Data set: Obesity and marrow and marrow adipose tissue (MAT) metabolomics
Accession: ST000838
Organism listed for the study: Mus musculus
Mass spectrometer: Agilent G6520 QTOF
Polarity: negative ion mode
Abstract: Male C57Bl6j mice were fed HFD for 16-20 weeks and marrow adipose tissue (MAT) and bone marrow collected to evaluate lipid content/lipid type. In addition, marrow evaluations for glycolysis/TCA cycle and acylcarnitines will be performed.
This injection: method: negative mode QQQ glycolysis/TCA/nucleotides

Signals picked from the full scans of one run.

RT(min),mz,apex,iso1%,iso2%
0.14,268.903,9.1e2,-,-
0.14,279.234,7.1e2,-,-
0.14,489.279,6.3e2,-,-
0.14,309.102,3.2e2,-,-
0.21,248.043,5.6e2,-,-
0.21,227.204,5.1e2,-,-
0.23,311.907,4.9e2,-,-
0.23,282.252,3.4e2,-,-
0.24,284.271,9.5e2,-,-
0.26,396.868,7.2e2,-,-
0.26,430.972,3.4e2,-,-
0.29,327.013,4.8e2,-,-
0.29,350.862,3.9e2,-,-
0.29,486.250,3.9e2,-,-
0.29,294.892,3.6e2,-,-
0.29,352.860,3.5e2,-,-
0.32,325.184,5.6e2,-,-
0.36,370.867,7.2e2,-,-
0.37,111.001,4.0e2,-,-
0.37,330.976,3.6e2,-,-
0.39,249.114,9.0e2,-,-
0.41,327.018,7.0e2,-,-
0.41,313.905,2.8e2,-,-
0.42,253.020,3.5e2,-,-
0.44,112.051,3.8e2,-,-
0.47,346.875,6.3e2,-,-
0.47,365.889,5.1e2,-,-
0.47,345.092,4.8e2,-,-
0.47,503.273,4.1e2,-,-
0.47,177.044,3.9e2,-,-
0.49,248.044,6.1e2,-,-
0.49,136.890,3.2e2,-,-
0.51,487.278,7.5e2,-,-
0.51,270.897,7.3e2,-,-
0.51,173.957,5.8e2,-,-
0.51,259.924,4.6e2,-,-
0.51,293.177,4.4e2,-,-
0.52,265.150,5.1e2,-,-
0.52,180.991,4.9e2,-,-
0.52,486.248,4.2e2,-,-
0.54,396.865,7.6e2,-,-
0.56,253.017,4.8e2,-,-
0.59,330.920,9.2e2,-,-
0.59,198.955,5.7e2,-,-
0.61,116.074,4.5e2,-,-
0.62,585.345,1.1e3,-,-
0.62,461.272,5.0e2,-,-
0.64,253.217,7.3e2,-,-
0.64,529.287,3.3e2,-,-
0.66,621.318,6.6e2,-,-
0.66,486.254,4.5e2,-,-
0.66,352.859,3.9e2,-,-
0.67,346.878,5.4e2,-,-
0.69,279.230,6.7e2,-,-
0.69,112.051,4.8e2,-,-
0.69,313.908,4.0e2,-,-
0.71,209.935,6.3e2,-,-
0.71,290.910,4.7e2,-,-
0.71,345.087,4.5e2,-,-
0.71,380.973,3.7e2,-,-
0.72,487.281,8.6e2,-,-
0.76,336.899,1.1e3,-,-
0.76,489.275,5.1e2,-,-
0.77,272.885,7.8e2,-,-
0.77,488.276,4.8e2,-,-
0.79,311.907,5.1e2,-,-
0.81,314.908,4.3e2,-,-
0.81,111.003,3.5e2,-,-
0.86,174.955,6.1e2,-,-
0.86,289.911,5.5e2,-,-
0.86,365.887,4.2e2,-,-
0.86,330.974,3.7e2,-,-
0.89,265.147,4.5e2,-,-
0.89,172.840,3.1e2,-,-
0.91,208.072,4.1e2,-,-
0.92,270.899,5.4e2,-,-
0.92,330.982,3.7e2,-,-
0.94,345.093,5.1e2,-,-
0.94,348.873,4.0e2,-,-
0.94,293.176,3.6e2,-,-
0.95,119.034,7.1e2,-,-
0.95,194.905,6.8e2,-,-
0.95,372.138,3.3e2,-,-
0.97,486.257,3.2e2,-,-
0.99,503.278,4.4e2,-,-
0.99,329.093,4.3e2,-,-
1.00,241.216,5.4e2,-,-
1.04,330.920,7.4e2,-,-
1.04,311.908,3.5e2,-,-
1.07,116.071,6.0e2,-,-
1.07,346.880,4.9e2,-,-
1.07,173.956,3.8e2,-,-
1.09,112.050,4.4e2,-,-
1.09,472.241,2.9e2,-,-
1.10,461.268,5.8e2,-,-
1.10,259.927,3.8e2,-,-
1.12,248.044,6.6e2,-,-
1.12,486.255,4.3e2,-,-
1.12,356.993,4.2e2,-,-
1.12,130.086,3.2e2,-,-
1.14,274.049,4.5e2,-,-
1.14,346.873,3.9e2,-,-
1.15,330.921,7.8e2,-,-
1.17,227.200,7.2e2,-,-
1.17,311.905,7.0e2,-,-
1.17,270.897,5.3e2,-,-
1.19,470.254,5.1e2,-,-
1.20,257.934,4.7e2,-,-
1.20,327.013,4.5e2,-,-
1.22,345.091,5.5e2,-,-
1.24,370.870,9.7e2,-,-
1.24,290.908,5.7e2,-,-
1.25,621.324,6.6e2,-,-
1.25,227.203,4.6e2,-,-
1.25,172.840,3.8e2,-,-
1.27,173.957,5.5e2,-,-
1.27,329.096,5.0e2,-,-
1.29,339.035,6.5e2,-,-
1.30,274.055,4.8e2,-,-
1.30,332.916,4.7e2,-,-
1.30,346.879,4.0e2,-,-
1.32,272.884,9.0e2,-,-
1.32,325.184,4.4e2,-,-
1.32,380.975,4.0e2,-,-
1.34,261.057,6.7e2,-,-
1.34,330.920,6.1e2,-,-
1.34,257.928,5.5e2,-,-
1.34,365.888,4.6e2,-,-
1.35,327.016,5.3e2,-,-
1.37,112.051,3.5e2,-,-
1.39,331.098,3.1e2,-,-
1.42,198.954,6.1e2,-,-
1.42,330.978,3.6e2,-,-
1.42,461.267,3.4e2,-,-
1.44,265.147,4.6e2,-,-
1.47,621.324,3.8e2,-,-
1.49,312.906,9.2e2,-,-
1.49,282.249,3.7e2,-,-
1.49,174.837,3.1e2,-,-
1.49,111.001,3.0e2,-,-
1.50,230.988,3.7e2,-,-
1.52,695.334,3.5e2,-,-
1.54,657.303,6.4e2,-,-
1.54,699.324,4.3e2,-,-
1.55,525.237,6.0e2,-,-
1.55,641.301,5.9e2,-,-
1.55,627.281,4.4e2,-,-
1.55,257.933,4.3e2,-,-
1.55,639.308,4.2e2,-,-
1.55,579.299,3.6e2,-,-
1.57,655.309,5.9e2,-,-
1.57,314.905,4.6e2,-,-
1.57,729.348,3.9e2,-,-
1.57,723.339,3.9e2,-,-
1.58,289.908,6.8e2,-,-
1.58,673.317,5.7e2,-,-
1.58,172.843,3.7e2,-,-
1.60,341.034,7.0e2,-,-
1.60,613.279,4.2e2,-,-
1.62,514.287,5.9e2,-,-
1.62,544.293,5.2e2,-,-
1.62,518.280,4.6e2,-,-
1.63,253.020,9.0e2,-,-
1.63,279.236,7.4e2,-,-
1.63,304.063,7.1e2,-,-
1.63,270.901,6.2e2,-,-
1.63,655.323,5.6e2,-,-
1.63,402.994,4.6e2,-,-
1.63,130.087,4.6e2,-,-
1.63,282.255,4.4e2,-,-
1.63,618.320,3.3e2,-,-
1.63,348.873,3.1e2,-,-
1.65,502.260,1.0e3,-,-
1.65,329.092,7.5e2,-,-
1.65,543.267,7.3e2,-,-
1.65,346.877,7.3e2,-,-
1.65,290.905,6.0e2,-,-
1.65,177.040,5.0e2,-,-
1.65,372.135,4.9e2,-,-
1.67,486.250,1.0e3,-,-
1.67,388.134,9.5e2,-,-
1.67,116.071,9.3e2,-,-
1.67,531.289,8.9e2,-,-
1.67,331.106,8.0e2,-,-
1.67,664.336,7.7e2,-,-
1.67,176.045,7.3e2,-,-
1.67,276.050,7.1e2,-,-
1.67,431.181,6.6e2,-,-
1.67,389.121,6.6e2,-,-
1.67,415.180,6.3e2,-,-
1.67,311.907,5.1e2,-,-
1.67,500.257,4.9e2,-,-
1.68,472.251,1.1e3,-,-
1.68,248.043,9.9e2,-,-
1.68,347.089,9.9e2,-,-
1.68,530.310,8.2e2,-,-
1.68,527.271,7.8e2,-,-
1.68,445.232,6.5e2,-,-
1.68,209.935,6.4e2,-,-
1.68,474.239,6.1e2,-,-
1.68,418.227,5.9e2,-,-
1.68,288.067,5.7e2,-,-
1.68,458.219,5.2e2,-,-
1.68,173.956,5.2e2,-,-
1.68,700.342,4.2e2,-,-
1.68,333.112,3.9e2,-,-
1.70,174.955,8.8e2,-,-
1.70,396.867,8.0e2,-,-
1.70,490.276,7.0e2,-,-
1.70,370.868,6.8e2,-,-
1.70,316.063,6.1e2,-,-
1.70,360.144,5.7e2,-,-
1.70,352.859,4.9e2,-,-
1.70,679.355,4.6e2,-,-
1.70,701.342,4.5e2,-,-
1.70,332.135,4.4e2,-,-
1.70,358.159,4.3e2,-,-
1.70,250.976,4.3e2,-,-
1.70,739.345,3.5e2,-,-
1.72,661.354,5.6e2,-,-
1.72,141.017,4.5e2,-,-
1.73,164.837,1.0e3,-,-
1.73,136.891,1.0e3,-,-
1.73,635.356,9.9e2,-,-
1.73,565.278,6.9e2,-,-
1.73,683.334,6.0e2,-,-
1.73,475.262,5.9e2,-,-
1.73,547.285,5.7e2,-,-
1.73,132.867,5.6e2,-,-
1.73,227.201,5.2e2,-,-
1.73,403.195,4.2e2,-,-
1.75,699.347,8.0e2,-,-
1.75,516.280,6.2e2,-,-
1.78,312.910,7.7e2,-,-
1.78,691.326,6.5e2,-,-
1.78,289.054,4.7e2,-,-
1.78,135.894,4.4e2,-,-
1.78,759.362,4.0e2,-,-
1.80,671.323,9.4e2,-,-
1.80,676.325,3.0e2,-,-
1.82,153.869,8.5e2,-,-
1.82,472.246,7.7e2,-,-
1.82,568.274,3.5e2,-,-
1.83,663.338,1.1e3,-,-
1.83,683.325,8.2e2,-,-
1.83,679.333,6.1e2,-,-
1.83,468.227,4.8e2,-,-
1.83,522.262,4.2e2,-,-
1.83,829.409,3.4e2,-,-
1.85,444.240,9.9e2,-,-
1.85,437.192,6.8e2,-,-
1.85,749.350,6.5e2,-,-
1.85,755.384,5.5e2,-,-
1.85,448.224,5.2e2,-,-
1.85,616.285,5.0e2,-,-
1.85,432.233,4.5e2,-,-
1.85,215.094,4.4e2,-,-
1.85,839.375,4.1e2,-,-
1.85,767.370,3.8e2,-,-
1.85,817.387,3.7e2,-,-
1.85,598.277,3.5e2,-,-
1.85,698.338,3.4e2,-,-
1.85,783.372,3.2e2,-,-
1.87,715.336,1.0e3,-,-
1.87,665.331,1.0e3,-,-
1.87,465.217,9.9e2,-,-
1.87,689.323,9.7e2,-,-
1.87,551.268,8.7e2,-,-
1.87,653.318,8.6e2,-,-
1.87,701.329,8.2e2,-,-
1.87,747.344,7.7e2,-,-
1.87,558.247,6.9e2,-,-
1.87,703.327,6.5e2,-,-
1.87,763.350,6.1e2,-,-
1.87,542.255,6.0e2,-,-
1.87,757.364,5.4e2,-,-
1.87,656.311,5.2e2,-,-
1.87,692.323,4.3e2,-,-
1.87,153.091,4.0e2,-,-
1.87,807.384,3.9e2,-,-
1.87,670.316,3.9e2,-,-
1.88,509.238,1.1e3,-,-
1.88,611.283,1.1e3,34,-
1.88,697.345,1.1e3,-,-
1.88,677.312,1.0e3,-,-
1.88,729.348,1.0e3,-,-
1.88,625.295,9.6e2,-,-
1.88,623.309,9.5e2,-,-
1.88,717.336,9.3e2,-,-
1.88,593.269,9.2e2,-,-
1.88,367.143,7.4e2,-,-
1.88,695.336,7.1e2,-,-
1.88,241.110,6.4e2,-,-
1.88,711.347,6.4e2,-,-
1.88,620.294,6.3e2,-,-
1.88,723.345,6.0e2,-,-
1.88,789.360,5.6e2,-,-
1.88,753.379,5.3e2,-,-
1.88,721.343,5.2e2,-,-
1.88,803.373,5.2e2,-,-
1.88,353.136,5.1e2,-,-
1.88,737.361,4.4e2,-,-
1.88,464.244,4.4e2,-,-
1.88,271.120,4.1e2,-,-
1.88,801.378,4.0e2,-,-
1.88,580.280,3.4e2,-,-
1.90,687.316,1.1e3,-,-
1.90,699.337,1.1e3,-,-
1.90,403.199,1.0e3,-,-
1.90,627.295,9.7e2,-,-
1.90,661.322,8.8e2,-,-
1.90,685.326,8.6e2,-,-
1.90,637.327,8.3e2,-,-
1.90,693.319,8.3e2,-,-
1.90,605.305,8.2e2,-,-
1.90,417.205,8.0e2,-,-
1.90,589.277,7.9e2,-,-
1.90,727.358,7.9e2,-,-
1.90,325.164,7.7e2,-,-
1.90,713.341,7.6e2,-,-
1.90,651.311,7.6e2,-,-
1.90,767.356,7.1e2,-,-
1.90,761.353,7.1e2,-,-
1.90,667.321,7.1e2,-,-
1.90,745.349,7.0e2,-,-
1.90,709.341,6.8e2,-,-
1.90,269.140,6.8e2,-,-
1.90,771.371,6.6e2,-,-
1.90,769.369,6.0e2,-,-
1.90,129.055,5.8e2,-,-
1.90,743.351,5.7e2,-,-
1.90,719.347,5.6e2,-,-
1.90,735.359,5.5e2,-,-
1.90,805.373,5.4e2,57,-
1.90,137.062,4.8e2,-,-
1.90,775.366,4.3e2,-,-
1.90,377.195,4.1e2,-,-
1.90,596.281,3.8e2,-,-
1.90,821.370,3.7e2,-,-
1.90,330.920,3.6e2,-,-
1.92,333.154,1.1e3,-,-
1.92,567.266,1.1e3,-,-
1.92,647.288,1.1e3,-,-
1.92,395.164,1.1e3,-,-
1.92,645.306,9.4e2,-,-
1.92,669.325,9.4e2,-,-
1.92,705.320,9.3e2,-,-
1.92,423.182,8.4e2,-,-
1.92,299.152,7.8e2,-,-
1.92,609.298,7.5e2,-,-
1.92,253.216,6.2e2,-,-
1.92,329.148,5.9e2,-,-
1.92,773.369,5.8e2,-,-
1.92,283.100,5.3e2,-,-
1.92,97.067,5.0e2,-,-
1.92,111.046,4.7e2,-,-
1.92,99.046,4.2e2,-,-
1.93,409.171,1.1e3,-,-
1.93,495.231,1.0e3,-,-
1.93,116.908,1.0e3,-,-
1.93,381.150,1.0e3,-,-
1.93,118.904,9.7e2,-,-
1.93,417.319,8.8e2,-,-
1.93,618.269,7.3e2,-,-
1.93,707.318,7.2e2,-,-
1.93,225.113,5.9e2,-,-
1.93,634.281,5.9e2,-,-
1.93,787.377,4.9e2,-,-
1.93,690.320,4.8e2,-,-
1.93,672.307,4.5e2,-,-
1.95,429.181,1.0e3,-,-
1.95,479.225,8.2e2,-,-
1.95,533.258,8.2e2,-,-
1.95,681.336,7.6e2,-,-
1.95,317.155,7.2e2,-,-
1.95,139.077,5.2e2,-,-
1.97,248.043,7.7e2,-,-
1.97,57.035,3.9e2,-,-
1.98,391.021,9.3e2,-,-
2.00,381.141,3.9e2,-,-
2.00,620.290,3.0e2,-,-
2.02,403.189,3.1e2,-,-
2.03,426.132,8.8e2,-,-
2.03,391.017,8.3e2,-,-
2.03,279.232,7.0e2,-,-
2.05,723.332,3.2e2,-,-
2.07,375.131,1.1e3,-,-
2.10,503.220,7.2e2,-,-
2.10,301.111,4.5e2,-,-
2.10,409.163,4.4e2,-,-
2.12,543.244,5.9e2,-,-
2.12,191.055,5.0e2,-,-
2.13,445.185,8.2e2,-,-
2.13,387.149,7.5e2,-,-
2.13,515.213,6.2e2,-,-
2.13,359.111,4.9e2,-,-
2.15,585.340,9.9e2,44,-
2.15,249.034,9.2e2,-,-
2.15,647.276,7.6e2,-,-
2.15,283.094,5.5e2,-,-
